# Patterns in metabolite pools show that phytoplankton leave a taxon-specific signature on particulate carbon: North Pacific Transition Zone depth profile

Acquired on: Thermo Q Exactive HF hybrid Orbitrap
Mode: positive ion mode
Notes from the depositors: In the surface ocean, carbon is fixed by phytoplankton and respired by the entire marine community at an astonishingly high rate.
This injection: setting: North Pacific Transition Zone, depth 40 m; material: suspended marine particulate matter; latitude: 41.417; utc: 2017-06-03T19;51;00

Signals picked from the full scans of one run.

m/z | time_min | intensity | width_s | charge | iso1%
236.916 | 7.59 | 2.8e5 | 50 | - | -
425.179 | 7.59 | 1.8e5 | 16 | - | -
279.890 | 7.59 | 1.8e5 | 55 | - | -
444.867 | 7.60 | 3.1e5 | 15 | - | -
187.127 | 7.60 | 2.3e5 | 48 | - | -
104.053 | 7.62 | 2.6e5 | 20 | - | -
361.146 | 7.62 | 2.4e5 | 7 | - | -
444.271 | 7.63 | 2.6e5 | 50 | - | -
165.009 | 7.63 | 2.1e5 | 49 | - | -
343.189 | 7.63 | 2.0e5 | 6 | - | -
81.045 | 7.63 | 1.5e5 | 73 | - | -
163.098 | 7.63 | 1.0e5 | 113 | - | -
275.144 | 7.63 | 9.6e4 | 5 | - | -
241.155 | 7.65 | 2.3e5 | 80 | - | -
96.056 | 7.65 | 7.3e4 | 20 | - | -
157.097 | 7.66 | 3.3e5 | 20 | - | -
221.898 | 7.66 | 1.5e5 | 26 | - | -
127.062 | 7.66 | 1.4e5 | 59 | - | -
192.888 | 7.66 | 1.4e5 | 57 | - | -
421.200 | 7.66 | 1.1e5 | 10 | - | -
191.093 | 7.66 | 8.1e4 | 7 | - | -
183.077 | 7.68 | 3.5e5 | 10 | - | -
225.207 | 7.68 | 1.7e5 | 62 | - | -
277.890 | 7.68 | 1.5e5 | 51 | - | -
158.154 | 7.68 | 1.2e5 | 22 | - | -
154.081 | 7.68 | 1.1e5 | 12 | - | -
195.088 | 7.68 | 9.9e4 | 51 | - | -
353.207 | 7.68 | 9.1e4 | 23 | - | -
176.092 | 7.69 | 1.4e5 | 15 | - | -
125.091 | 7.69 | 1.2e5 | 22 | - | -
167.154 | 7.69 | 8.2e4 | 13 | - | -
256.166 | 7.69 | 6.5e4 | 21 | - | -
277.199 | 7.69 | 4.2e4 | 17 | - | -
190.108 | 7.71 | 3.1e5 | 19 | - | -
428.276 | 7.71 | 1.6e5 | 62 | 1 | 30
111.067 | 7.71 | 1.5e5 | 61 | - | -
219.899 | 7.71 | 1.3e5 | 58 | - | -
365.207 | 7.71 | 1.3e5 | 74 | - | -
336.181 | 7.71 | 1.2e5 | 33 | - | -
116.107 | 7.71 | 1.1e5 | 44 | - | -
182.081 | 7.71 | 1.0e5 | 17 | - | -
280.264 | 7.71 | 8.8e4 | 131 | - | -
370.234 | 7.71 | 7.0e4 | 14 | - | -
201.053 | 7.71 | 6.9e4 | 4 | - | -
246.134 | 7.71 | 6.0e4 | 15 | - | -
297.160 | 7.71 | 5.0e4 | 5 | - | -
195.113 | 7.71 | 4.8e4 | 14 | - | -
214.065 | 7.71 | 4.7e4 | 14 | - | -
149.071 | 7.71 | 4.0e4 | 6 | - | -
198.076 | 7.72 | 3.4e5 | 13 | - | -
213.094 | 7.72 | 2.8e5 | 19 | - | -
401.248 | 7.72 | 1.1e5 | 56 | - | -
100.051 | 7.72 | 6.6e4 | 7 | - | -
354.940 | 7.72 | 6.4e4 | 16 | - | -
135.067 | 7.72 | 6.4e4 | 16 | - | -
147.931 | 7.72 | 5.4e4 | 11 | - | -
259.255 | 7.72 | 4.8e4 | 9 | - | -
202.108 | 7.72 | 3.9e4 | 8 | - | -
162.076 | 7.74 | 1.7e5 | 13 | - | -
193.021 | 7.74 | 1.6e5 | 14 | - | -
122.072 | 7.74 | 1.5e5 | 74 | - | -
139.050 | 7.74 | 9.7e4 | 10 | - | -
339.345 | 7.74 | 9.2e4 | 25 | - | -
167.045 | 7.74 | 8.8e4 | 18 | - | -
315.301 | 7.74 | 8.0e4 | 10 | - | -
399.912 | 7.74 | 7.9e4 | 44 | - | -
153.102 | 7.74 | 6.9e4 | 17 | - | -
156.102 | 7.74 | 6.2e4 | 18 | - | -
187.004 | 7.74 | 6.0e4 | 15 | - | -
120.081 | 7.74 | 5.5e4 | 28 | - | -
167.082 | 7.74 | 5.5e4 | 13 | - | -
217.108 | 7.74 | 4.6e4 | 9 | - | -
152.128 | 7.74 | 4.4e4 | 5 | - | -
222.149 | 7.74 | 4.4e4 | 15 | - | -
154.061 | 7.74 | 4.2e4 | 12 | - | -
130.050 | 7.75 | 3.8e5 | 12 | - | -
130.967 | 7.75 | 2.2e5 | 19 | - | -
276.196 | 7.75 | 2.1e5 | 133 | - | -
132.965 | 7.75 | 9.5e4 | 55 | - | -
183.161 | 7.75 | 9.2e4 | 19 | - | -
185.092 | 7.75 | 4.5e4 | 15 | - | -
242.223 | 7.75 | 4.3e4 | 6 | - | -
128.082 | 7.77 | 1.9e5 | 21 | - | -
228.123 | 7.77 | 1.3e5 | 52 | - | -
391.284 | 7.77 | 7.0e4 | 45 | - | -
226.108 | 7.77 | 5.5e4 | 19 | - | -
188.128 | 7.77 | 5.5e4 | 14 | - | -
84.045 | 7.78 | 1.2e5 | 18 | - | -
210.113 | 7.78 | 5.1e4 | 10 | - | -
92.132 | 7.78 | 4.2e4 | 14 | - | -
109.102 | 7.80 | 4.4e4 | 8 | - | -
207.018 | 7.81 | 4.4e4 | 13 | - | -
222.134 | 7.81 | 4.2e4 | 8 | - | -
152.071 | 7.83 | 3.4e5 | 17 | - | -
138.137 | 7.83 | 1.7e5 | 14 | - | -
93.138 | 7.83 | 1.6e5 | 15 | - | -
149.082 | 7.83 | 1.1e5 | 114 | - | -
300.164 | 7.83 | 9.6e4 | 25 | - | -
198.087 | 7.83 | 9.5e4 | 11 | - | -
129.077 | 7.83 | 7.9e4 | 23 | - | -
73.065 | 7.83 | 5.2e4 | 17 | - | -
137.130 | 7.84 | 6.1e4 | 10 | - | -
431.287 | 7.84 | 4.5e4 | 11 | - | -
146.081 | 7.86 | 3.8e5 | 12 | - | -
232.138 | 7.86 | 4.1e4 | 7 | - | -
340.165 | 7.87 | 5.4e4 | 13 | - | -
279.134 | 7.87 | 4.9e4 | 17 | - | -
177.114 | 7.87 | 4.1e4 | 12 | - | -
329.280 | 7.87 | 4.0e4 | 11 | - | -
167.093 | 7.89 | 1.2e5 | 62 | - | -
205.109 | 7.89 | 6.4e4 | 15 | - | -
63.058 | 7.89 | 6.2e4 | 67 | - | -
261.160 | 7.89 | 6.0e4 | 37 | - | -
175.087 | 7.89 | 4.9e4 | 8 | - | -
242.106 | 7.90 | 2.7e5 | 14 | - | -
136.087 | 7.90 | 2.4e5 | 71 | - | -
123.021 | 7.90 | 2.0e5 | 8 | - | -
186.089 | 7.90 | 1.3e5 | 10 | - | -
127.050 | 7.90 | 1.1e5 | 46 | - | -
219.009 | 7.90 | 8.6e4 | 8 | - | -
374.101 | 7.90 | 5.6e4 | 7 | - | -
182.093 | 7.90 | 5.0e4 | 15 | - | -
179.093 | 7.90 | 4.7e4 | 17 | - | -
202.084 | 7.92 | 2.9e5 | 10 | - | -
113.000 | 7.92 | 2.5e5 | 9 | - | -
593.146 | 7.92 | 1.7e5 | 45 | 1 | 21
330.141 | 7.92 | 1.1e5 | 19 | - | -
123.092 | 7.92 | 1.1e5 | 113 | - | -
163.013 | 7.92 | 9.4e4 | 4 | - | -
189.114 | 7.92 | 8.2e4 | 55 | - | -
165.077 | 7.92 | 5.8e4 | 16 | - | -
149.060 | 7.92 | 5.1e4 | 14 | - | -
184.133 | 7.92 | 4.7e4 | 8 | - | -
225.123 | 7.92 | 4.4e4 | 12 | - | -
119.069 | 7.92 | 4.1e4 | 5 | - | -
93.058 | 7.93 | 1.7e5 | 8 | - | -
300.121 | 7.93 | 7.2e4 | 12 | - | -
159.092 | 7.93 | 6.7e4 | 16 | - | -
283.129 | 7.93 | 6.2e4 | 23 | - | -
173.129 | 7.93 | 5.3e4 | 15 | - | -
180.102 | 7.95 | 6.5e4 | 24 | - | -
140.055 | 7.95 | 6.4e4 | 10 | - | -
741.126 | 7.95 | 5.4e4 | 32 | - | -
176.082 | 7.95 | 4.9e4 | 7 | - | -
314.146 | 7.95 | 4.7e4 | 18 | - | -
92.071 | 7.95 | 4.6e4 | 7 | - | -
218.139 | 7.96 | 1.5e5 | 22 | - | -
227.139 | 7.96 | 8.4e4 | 67 | - | -
145.097 | 7.96 | 7.4e4 | 17 | - | -
284.126 | 7.96 | 6.9e4 | 18 | - | -
99.092 | 7.96 | 5.3e4 | 31 | - | -
192.113 | 7.96 | 5.2e4 | 26 | - | -
416.185 | 7.98 | 1.9e5 | 16 | - | -
138.475 | 7.98 | 1.8e5 | 10 | - | -
191.089 | 7.98 | 1.4e5 | 12 | - | -
146.060 | 7.98 | 1.2e5 | 15 | - | -
258.145 | 7.98 | 8.7e4 | 38 | - | -
456.885 | 7.98 | 7.7e4 | 42 | - | -
153.066 | 7.98 | 6.6e4 | 24 | - | -
632.217 | 7.98 | 6.4e4 | 38 | - | -
132.077 | 7.98 | 5.9e4 | 30 | - | -
138.205 | 7.98 | 5.6e4 | 7 | - | -
446.865 | 7.98 | 5.3e4 | 35 | - | -
276.155 | 7.98 | 5.0e4 | 4 | - | -
106.066 | 7.98 | 4.1e4 | 5 | - | -
133.076 | 7.99 | 2.5e5 | 16 | - | -
110.060 | 7.99 | 2.2e5 | 22 | - | -
137.637 | 7.99 | 2.0e5 | 15 | - | -
92.050 | 7.99 | 1.3e5 | 12 | - | -
201.025 | 8.01 | 3.5e5 | 12 | - | -
172.133 | 8.01 | 1.9e5 | 20 | - | -
174.124 | 8.01 | 1.3e5 | 15 | - | -
208.116 | 8.01 | 1.3e5 | 14 | - | -
134.071 | 8.01 | 7.4e4 | 21 | - | -
120.066 | 8.01 | 5.4e4 | 45 | - | -
149.071 | 8.01 | 5.3e4 | 17 | - | -
73.065 | 8.01 | 5.3e4 | 8 | - | -
97.065 | 8.01 | 4.7e4 | 9 | - | -
243.206 | 8.01 | 4.0e4 | 7 | - | -
230.096 | 8.02 | 2.5e5 | 22 | - | -
246.145 | 8.02 | 1.2e5 | 32 | - | -
373.093 | 8.02 | 9.0e4 | 29 | - | -
319.140 | 8.02 | 7.6e4 | 40 | - | -
124.076 | 8.02 | 7.4e4 | 87 | - | -
229.118 | 8.02 | 6.8e4 | 41 | - | -
396.169 | 8.02 | 5.6e4 | 25 | - | -
417.188 | 8.02 | 5.6e4 | 8 | - | -
236.911 | 8.02 | 4.9e4 | 7 | - | -
167.082 | 8.04 | 7.4e4 | 36 | - | -
398.994 | 8.04 | 7.1e4 | 40 | - | -
196.108 | 8.04 | 6.0e4 | 26 | - | -
180.113 | 8.04 | 5.9e4 | 26 | - | -
149.060 | 8.04 | 5.6e4 | 33 | - | -
339.621 | 8.04 | 5.5e4 | 10 | - | -
216.124 | 8.04 | 5.1e4 | 11 | - | -
98.097 | 8.04 | 5.1e4 | 18 | - | -
117.103 | 8.04 | 4.4e4 | 19 | - | -
297.160 | 8.04 | 4.2e4 | 9 | - | -
170.970 | 8.05 | 1.9e5 | 47 | - | -
96.045 | 8.05 | 8.7e4 | 64 | - | -
